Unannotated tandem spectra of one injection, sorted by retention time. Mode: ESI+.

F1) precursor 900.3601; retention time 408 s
487.244 18 / 272.104 20 / 245.124 39 / 240.129 19 / 217.128 28 / 201.119 31 / 173.125 41 / 171.073 24 / 159.087 40 / 136.073 43 / 130.063 28 / 129.099 84 / 120.078 100 / 110.069 42

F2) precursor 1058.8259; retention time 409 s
351.216 33 / 284.123 43 / 237.133 60 / 213.082 36 / 209.139 28 / 186.124 30 / 171.077 34 / 166.059 34 / 159.088 34 / 141.101 38 / 136.073 60 / 129.101 100 / 120.079 98 / 110.069 71

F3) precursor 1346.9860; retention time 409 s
684.847 30 / 649.836 30 / 298.172 29 / 284.123 98 / 274.095 32 / 266.158 35 / 200.103 34 / 191.116 36 / 152.057 34 / 136.075 42 / 129.101 97 / 129.065 31 / 120.080 100 / 110.071 29

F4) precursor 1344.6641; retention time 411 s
912.818 40 / 730.644 51 / 684.858 54 / 684.612 42 / 656.585 41 / 284.125 89 / 211.140 38 / 191.118 40 / 189.123 45 / 143.117 49 / 136.077 100 / 129.102 72 / 120.080 100 / 112.050 45

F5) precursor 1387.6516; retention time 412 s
913.132 38 / 875.112 34 / 685.107 51 / 684.855 42 / 405.212 36 / 284.120 75 / 245.075 32 / 226.152 32 / 189.120 36 / 137.076 38 / 136.072 66 / 129.102 43 / 120.079 100 / 110.069 33

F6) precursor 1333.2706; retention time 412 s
936.483 28 / 657.085 27 / 656.334 40 / 298.167 28 / 284.121 44 / 240.093 29 / 211.143 26 / 201.120 34 / 189.120 49 / 183.143 32 / 136.073 53 / 129.101 52 / 120.078 100 / 110.069 34

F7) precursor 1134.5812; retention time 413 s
284.118 51 / 245.074 34 / 240.130 37 / 237.131 37 / 228.134 33 / 220.104 48 / 204.082 38 / 169.093 33 / 159.087 34 / 143.115 32 / 136.074 47 / 129.099 100 / 120.078 39 / 110.069 40

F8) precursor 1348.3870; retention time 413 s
940.013 31 / 730.875 35 / 730.636 37 / 713.377 29 / 631.827 29 / 284.120 58 / 231.097 36 / 219.109 34 / 159.088 32 / 136.074 57 / 129.101 53 / 120.078 100 / 110.070 36 / 102.052 31

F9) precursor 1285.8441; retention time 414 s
1047.585 29 / 823.995 31 / 684.854 31 / 631.566 35 / 284.122 73 / 231.113 30 / 203.099 32 / 185.126 31 / 169.097 29 / 136.073 29 / 129.099 80 / 129.062 46 / 120.079 100 / 110.071 32

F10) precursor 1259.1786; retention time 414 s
913.147 25 / 685.096 31 / 684.849 28 / 656.332 34 / 284.120 43 / 245.073 25 / 226.115 27 / 219.111 39 / 211.144 29 / 189.118 25 / 143.114 27 / 136.074 57 / 129.101 57 / 120.078 100

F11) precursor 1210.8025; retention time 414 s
684.596 28 / 656.829 34 / 324.126 27 / 284.122 41 / 212.144 34 / 201.121 56 / 189.120 47 / 173.125 30 / 159.087 42 / 136.074 77 / 129.100 85 / 129.064 32 / 120.079 100 / 110.069 27

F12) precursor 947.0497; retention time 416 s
356.143 19 / 355.160 21 / 243.111 20 / 229.113 18 / 216.095 34 / 213.085 18 / 198.089 21 / 183.149 19 / 173.127 21 / 169.096 24 / 136.075 55 / 129.102 100 / 120.081 72 / 110.071 23

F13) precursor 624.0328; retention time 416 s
624.033 2 / 622.030 100 / 558.016 4 / 540.006 12 / 477.989 5 / 475.993 3 / 455.987 3 / 415.972 2 / 413.977 2 / 393.970 4 / 331.953 2

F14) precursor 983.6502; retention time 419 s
894.489 21 / 893.990 30 / 809.422 18 / 357.140 21 / 286.128 22 / 284.122 20 / 244.092 44 / 227.101 19 / 213.086 21 / 169.133 19 / 159.090 73 / 136.075 49 / 129.102 100 / 120.081 66

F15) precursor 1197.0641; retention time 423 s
471.228 48 / 470.223 63 / 357.138 96 / 245.089 49 / 244.092 100 / 229.084 65 / 227.101 51 / 159.091 60 / 136.075 63 / 133.060 46 / 129.101 85 / 120.080 89 / 114.053 46 / 110.070 46

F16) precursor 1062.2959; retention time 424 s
894.486 34 / 712.357 23 / 286.119 24 / 284.120 39 / 213.088 33 / 200.140 33 / 171.112 31 / 169.132 26 / 159.090 50 / 157.095 24 / 136.075 56 / 129.102 100 / 120.080 58 / 110.072 23

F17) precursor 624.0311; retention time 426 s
624.032 2 / 622.030 100 / 558.015 4 / 540.005 11 / 477.989 4 / 475.992 2 / 455.986 2 / 393.970 3

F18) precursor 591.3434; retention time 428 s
591.341 100 / 504.308 19 / 393.218 12 / 359.241 17 / 245.114 12 / 199.151 12 / 187.102 14 / 183.061 25 / 171.117 24 / 159.116 12 / 144.100 27 / 131.089 13 / 130.086 19 / 112.049 12

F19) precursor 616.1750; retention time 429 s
616.175 100 / 614.180 7 / 560.159 1 / 559.173 2 / 558.165 14 / 557.162 41 / 556.178 1 / 555.165 3 / 543.146 1 / 540.004 1 / 498.150 2 / 495.404 1 / 475.988 1 / 442.296 1

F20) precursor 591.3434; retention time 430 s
591.344 100 / 589.352 24 / 545.316 11 / 509.788 11 / 494.250 11 / 388.227 15 / 275.148 12 / 243.145 13 / 187.113 13 / 169.105 22 / 144.101 15 / 131.085 16 / 130.086 18 / 124.133 12

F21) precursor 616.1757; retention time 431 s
616.176 100 / 614.181 7 / 559.166 4 / 558.165 16 / 557.163 47 / 556.166 1 / 555.168 4 / 544.152 1 / 543.144 2 / 499.153 1 / 498.149 4

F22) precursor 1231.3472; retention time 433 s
1231.352 38 / 617.175 48 / 616.177 54 / 615.169 100 / 571.180 38 / 542.149 21 / 401.212 23 / 391.179 20 / 244.094 21 / 159.090 24 / 136.075 34 / 129.102 38 / 120.082 47 / 110.071 40

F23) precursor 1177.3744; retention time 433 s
824.024 49 / 823.523 79 / 657.116 43 / 617.175 58 / 616.179 91 / 284.125 60 / 228.132 54 / 201.119 48 / 186.121 57 / 185.164 50 / 136.076 67 / 129.102 100 / 120.081 58 / 110.071 56

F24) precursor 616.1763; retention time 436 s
616.177 100 / 614.179 6 / 559.168 3 / 558.166 16 / 557.163 39 / 556.169 1 / 555.166 3 / 543.146 1 / 498.149 4

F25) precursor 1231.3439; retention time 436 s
1231.346 35 / 1229.349 7 / 617.175 26 / 616.171 57 / 615.167 100 / 614.172 7 / 597.156 5 / 572.183 10 / 571.178 20 / 498.146 9 / 284.124 5 / 136.077 9 / 129.101 9 / 120.081 9

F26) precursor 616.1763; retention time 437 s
616.177 100 / 614.180 5 / 559.167 3 / 558.165 14 / 557.163 45 / 556.170 1 / 555.165 3 / 543.146 1 / 499.153 1 / 498.150 3

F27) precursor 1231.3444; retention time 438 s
1231.347 33 / 1229.353 6 / 617.176 18 / 616.173 67 / 615.168 100 / 613.173 10 / 598.166 6 / 597.155 6 / 572.178 10 / 571.179 31 / 498.147 7 / 226.153 6 / 159.091 8 / 136.075 13

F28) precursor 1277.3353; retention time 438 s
1233.351 15 / 1232.351 33 / 1231.342 54 / 704.367 12 / 617.180 25 / 616.172 63 / 615.166 100 / 597.155 15 / 572.181 13 / 571.177 25 / 317.212 12 / 284.123 12 / 129.104 10 / 120.080 11

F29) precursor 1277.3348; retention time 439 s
1233.351 13 / 1232.347 36 / 1231.341 34 / 794.401 12 / 617.175 22 / 616.172 56 / 615.167 100 / 613.170 10 / 571.177 16 / 433.163 10 / 204.132 11 / 136.074 14 / 129.102 15 / 120.080 8

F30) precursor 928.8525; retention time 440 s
617.176 29 / 616.176 65 / 326.170 36 / 315.128 39 / 284.196 25 / 223.021 32 / 211.142 31 / 183.149 32 / 159.092 57 / 157.134 38 / 136.075 98 / 130.064 34 / 129.101 100 / 120.081 74

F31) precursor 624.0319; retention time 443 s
624.032 3 / 622.030 100 / 558.015 4 / 540.005 12 / 477.988 5 / 475.994 3 / 455.986 3 / 413.976 2 / 393.970 3

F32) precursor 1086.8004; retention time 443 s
1048.106 35 / 1047.089 30 / 889.528 28 / 824.013 34 / 716.947 33 / 617.179 34 / 616.173 60 / 356.146 41 / 244.093 34 / 242.147 30 / 187.144 28 / 159.092 32 / 129.101 56 / 120.080 100

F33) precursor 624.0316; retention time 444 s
622.030 100 / 558.016 4 / 540.006 12 / 477.989 5 / 475.994 3 / 455.986 3 / 415.972 2 / 413.976 2 / 393.970 3

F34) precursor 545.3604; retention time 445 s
545.361 100 / 484.337 15 / 459.333 17 / 424.340 14 / 365.269 39 / 342.247 14 / 281.244 12 / 263.235 13 / 245.223 15 / 221.228 16 / 202.140 14 / 162.111 37 / 144.102 21 / 130.083 26

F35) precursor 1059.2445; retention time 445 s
1013.519 38 / 785.406 48 / 709.034 54 / 676.344 48 / 676.013 61 / 652.667 46 / 652.339 65 / 651.997 49 / 358.171 50 / 271.138 44 / 258.107 58 / 257.122 59 / 200.103 92 / 129.102 100

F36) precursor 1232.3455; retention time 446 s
1232.344 23 / 1013.023 20 / 617.179 31 / 616.174 100 / 615.235 19 / 615.167 95 / 422.242 18 / 314.149 18 / 284.125 18 / 200.100 19 / 186.122 17 / 136.075 33 / 129.102 29 / 110.069 22

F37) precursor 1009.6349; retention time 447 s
907.486 34 / 794.402 36 / 631.341 29 / 454.232 24 / 326.169 52 / 315.128 34 / 314.117 24 / 284.198 24 / 244.092 35 / 204.133 36 / 183.149 41 / 136.076 77 / 129.102 56 / 120.081 100

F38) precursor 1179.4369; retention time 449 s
1047.598 47 / 889.524 54 / 889.025 43 / 716.455 44 / 616.174 54 / 326.171 43 / 277.120 46 / 259.110 53 / 231.122 49 / 159.093 42 / 136.074 55 / 129.102 100 / 120.080 99 / 110.071 57

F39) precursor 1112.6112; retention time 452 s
777.409 24 / 414.236 27 / 357.182 26 / 342.055 25 / 244.091 44 / 240.136 23 / 226.126 24 / 201.087 23 / 200.101 42 / 159.092 30 / 136.075 73 / 129.102 100 / 120.080 28 / 110.070 35

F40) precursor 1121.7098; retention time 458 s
794.397 44 / 631.337 43 / 591.269 50 / 454.230 45 / 428.214 44 / 326.169 95 / 314.117 53 / 258.107 57 / 244.094 76 / 204.133 60 / 183.146 46 / 136.076 86 / 129.102 95 / 120.080 100

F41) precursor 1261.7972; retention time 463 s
1091.608 47 / 907.501 44 / 794.400 47 / 454.230 41 / 429.169 36 / 326.169 36 / 287.132 48 / 204.132 44 / 204.088 36 / 187.108 38 / 183.149 43 / 136.075 100 / 129.101 61 / 120.080 72

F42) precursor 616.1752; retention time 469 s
616.175 100 / 614.181 13 / 559.168 4 / 558.164 15 / 557.278 2 / 557.161 35 / 555.164 3 / 499.148 2 / 498.150 5 / 437.188 3 / 361.197 2 / 360.061 2 / 225.150 2 / 120.083 2

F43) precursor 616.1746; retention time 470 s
616.174 100 / 614.178 8 / 559.165 4 / 558.163 18 / 557.162 42 / 555.166 3 / 498.151 6 / 481.295 1 / 455.982 2 / 441.230 2 / 437.214 2 / 296.158 1 / 185.089 2 / 135.031 2

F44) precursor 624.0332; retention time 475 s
624.034 2 / 622.030 100 / 558.016 4 / 540.005 12 / 477.988 5 / 475.991 3 / 455.988 3 / 415.973 2 / 393.971 3

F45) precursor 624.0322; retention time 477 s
624.033 2 / 622.029 100 / 558.015 4 / 541.008 2 / 540.006 11 / 477.988 4 / 475.992 3 / 455.986 3 / 413.976 2 / 393.969 4

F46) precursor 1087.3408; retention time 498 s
1047.606 27 / 1047.106 28 / 997.555 25 / 824.063 25 / 716.435 66 / 259.106 41 / 242.178 25 / 242.150 33 / 226.118 26 / 216.097 27 / 201.125 35 / 187.146 35 / 129.102 100 / 120.081 96

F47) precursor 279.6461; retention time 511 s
216.977 15 / 198.968 34 / 192.955 22 / 185.074 19 / 184.073 97 / 180.956 35 / 162.946 29 / 158.039 15 / 154.941 62 / 136.930 100 / 135.921 18 / 124.999 19 / 112.990 40 / 104.106 34

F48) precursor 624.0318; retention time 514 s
624.034 2 / 622.029 100 / 558.015 4 / 540.006 10 / 477.988 4 / 475.992 3 / 455.985 3 / 413.975 2 / 393.969 3

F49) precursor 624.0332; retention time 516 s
624.033 2 / 622.029 100 / 558.015 4 / 540.005 13 / 477.988 4 / 475.993 3 / 455.986 3 / 415.971 2 / 413.976 2 / 393.970 3

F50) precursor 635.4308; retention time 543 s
635.431 100 / 502.249 11 / 449.022 13 / 413.221 12 / 395.708 12 / 377.253 10 / 334.131 11 / 323.942 11 / 293.193 11 / 187.104 13 / 184.074 12 / 169.126 10 / 169.100 10 / 155.088 10

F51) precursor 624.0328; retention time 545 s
622.029 100 / 558.015 4 / 540.005 13 / 477.988 5 / 475.992 3 / 455.986 2 / 393.969 3

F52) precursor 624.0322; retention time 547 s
624.031 3 / 622.029 100 / 558.015 4 / 540.005 12 / 477.989 5 / 475.992 3 / 455.987 3 / 413.975 2 / 393.969 3

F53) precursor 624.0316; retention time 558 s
622.029 100 / 558.014 4 / 540.006 11 / 477.988 5 / 475.993 2 / 455.987 2 / 393.970 3

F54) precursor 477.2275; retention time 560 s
463.346 11 / 421.008 11 / 392.225 11 / 368.010 15 / 342.311 16 / 341.351 17 / 341.304 100 / 340.909 12 / 310.310 39 / 264.989 11 / 229.054 12 / 176.980 18 / 155.010 13 / 131.048 14

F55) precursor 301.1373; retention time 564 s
228.977 28 / 210.966 29 / 203.087 27 / 192.954 37 / 184.071 48 / 180.955 28 / 162.946 24 / 158.035 26 / 154.939 53 / 137.005 28 / 136.930 100 / 121.012 43 / 118.920 38 / 104.105 28

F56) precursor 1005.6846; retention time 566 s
773.000 10 / 712.337 6 / 526.373 10 / 525.370 29 / 524.369 100 / 506.355 9 / 482.323 6 / 341.303 13 / 339.293 6 / 233.066 8 / 184.074 23 / 129.100 12 / 120.080 16 / 104.108 13

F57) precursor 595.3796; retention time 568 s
595.379 100 / 490.813 7 / 369.736 8 / 328.303 8 / 319.220 18 / 316.901 7 / 301.138 22 / 291.167 7 / 225.005 7 / 201.129 7 / 199.087 11 / 184.076 14 / 158.079 10 / 140.038 7

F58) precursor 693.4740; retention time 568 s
693.473 100 / 571.198 6 / 549.274 6 / 542.322 7 / 524.365 10 / 476.779 7 / 301.142 6 / 286.133 6 / 265.954 6 / 228.146 6 / 176.098 5 / 130.070 7 / 110.072 10 / 104.108 6

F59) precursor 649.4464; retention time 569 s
649.447 100 / 647.305 4 / 622.029 4 / 375.250 8 / 340.872 4 / 335.125 4 / 271.860 4 / 226.161 4 / 184.071 4 / 175.050 4 / 156.082 4 / 151.082 4 / 120.083 4 / 104.106 4

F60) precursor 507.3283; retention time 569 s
507.329 100 / 505.352 5 / 462.266 9 / 461.262 14 / 429.311 5 / 368.324 6 / 367.318 17 / 342.301 7 / 339.287 34 / 337.270 7 / 243.123 5 / 147.116 8 / 135.111 5 / 121.111 5

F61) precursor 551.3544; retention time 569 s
551.356 100 / 548.292 9 / 489.281 11 / 385.100 7 / 381.291 8 / 335.200 9 / 301.145 10 / 233.908 7 / 228.976 12 / 218.043 7 / 215.089 9 / 207.997 8 / 185.077 10 / 184.072 93

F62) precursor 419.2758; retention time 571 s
419.274 100 / 358.987 7 / 337.209 8 / 334.160 5 / 313.203 7 / 296.239 7 / 293.139 12 / 282.155 6 / 255.215 6 / 225.022 5 / 171.065 6 / 155.068 6 / 149.010 6 / 123.046 6

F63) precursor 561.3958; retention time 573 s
561.396 100 / 405.267 4 / 387.307 4 / 387.280 4 / 318.176 4 / 225.106 3 / 184.076 5 / 173.028 4 / 159.113 5 / 147.082 4 / 144.094 4 / 133.101 7 / 120.079 3 / 103.041 6

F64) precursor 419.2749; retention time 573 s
419.276 100 / 344.275 7 / 333.158 11 / 296.983 7 / 293.133 9 / 241.906 5 / 193.089 5 / 191.994 6 / 175.018 5 / 155.066 8 / 147.934 5 / 142.057 5 / 136.938 5 / 68.099 5

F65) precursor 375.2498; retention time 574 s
375.247 100 / 343.052 11 / 333.870 11 / 289.140 11 / 285.219 10 / 268.994 11 / 259.872 11 / 205.109 10 / 203.966 12 / 155.990 12 / 136.929 11 / 131.930 11 / 108.973 15 / 107.071 13

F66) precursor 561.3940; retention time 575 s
561.396 100 / 523.243 7 / 480.247 9 / 479.237 8 / 477.224 7 / 461.239 6 / 402.152 8 / 387.290 8 / 307.070 6 / 179.971 10 / 173.080 6 / 158.989 5 / 136.931 5 / 129.069 6

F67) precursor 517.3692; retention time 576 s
517.367 100 / 489.145 3 / 467.918 3 / 448.314 4 / 410.486 3 / 368.689 3 / 366.855 3 / 298.008 3 / 210.984 3 / 195.169 3 / 195.100 3 / 184.072 10 / 176.972 3 / 104.111 3

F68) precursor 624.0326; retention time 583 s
622.029 100 / 558.015 4 / 540.005 12 / 477.986 4 / 475.992 3 / 455.986 2 / 393.969 3 / 331.953 2

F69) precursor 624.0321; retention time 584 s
624.032 2 / 622.029 100 / 558.015 4 / 540.004 12 / 477.988 5 / 475.991 3 / 455.987 3 / 393.971 3

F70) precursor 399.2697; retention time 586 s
399.269 100 / 341.265 19 / 327.979 23 / 288.930 22 / 270.002 19 / 257.067 18 / 247.940 19 / 239.975 19 / 201.042 39 / 126.969 23 / 121.028 18 / 117.959 40 / 115.964 71 / 105.048 18

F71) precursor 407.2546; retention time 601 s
321.835 8 / 273.788 8 / 266.282 9 / 195.039 8 / 187.036 8 / 184.074 10 / 177.984 8 / 170.971 9 / 170.031 13 / 169.026 100 / 156.885 15 / 123.112 9 / 113.000 59 / 94.990 16

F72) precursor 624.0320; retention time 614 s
624.034 3 / 622.029 100 / 558.015 4 / 541.005 2 / 540.005 12 / 477.988 5 / 475.993 4 / 455.986 2 / 413.975 2 / 393.969 3 / 331.951 2

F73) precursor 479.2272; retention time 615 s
479.228 100 / 477.386 8 / 395.195 8 / 375.229 9 / 361.208 12 / 353.214 9 / 341.297 9 / 303.216 8 / 218.051 11 / 191.041 14 / 187.022 9 / 175.025 11 / 162.986 11 / 161.005 9

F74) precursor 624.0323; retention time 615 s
624.032 3 / 622.029 100 / 558.016 4 / 540.006 11 / 477.988 5 / 475.993 3 / 455.985 3 / 415.971 2 / 413.976 3 / 393.970 4 / 331.953 3

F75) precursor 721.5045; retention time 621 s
721.507 100 / 659.840 13 / 563.004 14 / 474.273 16 / 442.141 14 / 439.207 16 / 403.253 14 / 386.041 13 / 364.268 13 / 239.105 15 / 227.103 18 / 184.072 33 / 169.025 15 / 129.102 17

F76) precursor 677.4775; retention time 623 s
677.478 100 / 429.217 10 / 379.349 12 / 341.184 13 / 312.047 10 / 282.136 11 / 273.155 9 / 267.106 9 / 249.016 10 / 184.071 20 / 167.949 11 / 152.056 10 / 147.082 10 / 128.091 9

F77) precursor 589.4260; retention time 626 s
589.426 100 / 558.024 6 / 533.210 5 / 479.038 5 / 413.068 6 / 360.899 6 / 334.008 6 / 299.125 5 / 293.060 5 / 281.845 5 / 251.888 5 / 210.978 5 / 184.068 5 / 136.062 5

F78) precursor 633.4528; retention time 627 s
633.452 100 / 495.249 14 / 357.193 17 / 317.223 12 / 304.260 10 / 301.141 26 / 275.831 12 / 229.126 14 / 201.126 10 / 195.078 22 / 185.081 10 / 184.075 15 / 176.983 10 / 119.083 11

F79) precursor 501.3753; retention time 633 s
501.373 100 / 451.196 7 / 369.186 4 / 339.157 5 / 337.187 7 / 327.285 4 / 295.037 5 / 247.169 5 / 245.089 5 / 240.971 5 / 184.978 4 / 169.027 4 / 151.070 4 / 142.937 5

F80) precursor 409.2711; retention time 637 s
401.180 12 / 395.266 11 / 307.997 15 / 295.222 12 / 285.827 13 / 192.005 13 / 184.071 16 / 176.986 18 / 171.034 11 / 169.026 100 / 163.034 11 / 123.119 12 / 116.975 11 / 112.999 58

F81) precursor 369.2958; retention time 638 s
369.296 100 / 361.155 9 / 327.249 7 / 303.136 8 / 195.069 8 / 190.049 10 / 186.984 7 / 174.984 12 / 161.995 8 / 153.038 7 / 135.042 8 / 127.990 8 / 126.968 9 / 98.976 9

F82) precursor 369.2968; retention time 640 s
369.295 100 / 365.752 8 / 326.214 8 / 218.869 8 / 203.022 7 / 201.009 9 / 197.023 8 / 191.004 8 / 178.983 8 / 174.993 12 / 173.997 7 / 146.986 8 / 124.967 7 / 116.988 8

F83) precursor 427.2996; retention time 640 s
427.302 100 / 341.181 7 / 321.221 7 / 313.277 9 / 239.237 7 / 223.106 11 / 199.045 7 / 190.008 7 / 169.026 7 / 149.104 7 / 140.994 9 / 124.999 10 / 116.973 7 / 113.000 7

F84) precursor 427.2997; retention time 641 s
427.301 100 / 379.221 9 / 351.254 8 / 335.157 10 / 250.829 8 / 241.076 8 / 189.005 10 / 186.010 7 / 185.005 12 / 182.991 12 / 177.985 8 / 172.010 8 / 154.023 8 / 151.153 8

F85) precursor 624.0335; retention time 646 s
624.033 3 / 622.029 100 / 558.015 5 / 540.005 13 / 477.989 5 / 475.992 3 / 455.986 3 / 415.972 2 / 413.975 2 / 393.969 3

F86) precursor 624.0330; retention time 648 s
624.033 2 / 622.029 100 / 558.016 4 / 541.007 2 / 540.005 12 / 477.988 5 / 475.992 3 / 455.986 2 / 413.976 2 / 393.970 3

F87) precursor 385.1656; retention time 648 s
217.016 33 / 215.011 32 / 211.025 32 / 205.016 36 / 199.000 39 / 191.008 35 / 189.007 44 / 179.010 44 / 174.993 34 / 170.994 68 / 168.981 37 / 166.998 52 / 154.997 100 / 140.984 63

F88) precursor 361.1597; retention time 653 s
223.021 60 / 211.023 47 / 185.007 73 / 177.018 62 / 176.989 63 / 170.991 54 / 169.010 52 / 164.993 48 / 154.996 100 / 151.001 48 / 142.994 46 / 140.983 67 / 130.997 56 / 122.973 55

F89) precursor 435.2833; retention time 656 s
433.323 11 / 342.008 12 / 337.199 13 / 330.162 13 / 280.969 14 / 270.954 12 / 234.079 14 / 191.033 14 / 171.028 16 / 169.058 12 / 169.025 100 / 158.975 13 / 156.011 11 / 112.999 69

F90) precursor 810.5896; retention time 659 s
810.587 11 / 808.575 10 / 750.517 4 / 749.495 4 / 625.508 7 / 603.527 5 / 509.196 6 / 489.200 4 / 482.202 7 / 359.169 4 / 185.073 7 / 184.071 100 / 146.979 13 / 110.068 5

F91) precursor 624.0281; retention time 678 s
624.027 2 / 622.025 100 / 558.011 4 / 540.002 12 / 477.985 5 / 475.988 3 / 455.983 2 / 393.966 3

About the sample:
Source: Homo sapiens
MS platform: maXis
Sample: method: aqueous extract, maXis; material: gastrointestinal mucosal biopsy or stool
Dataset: Human dataset
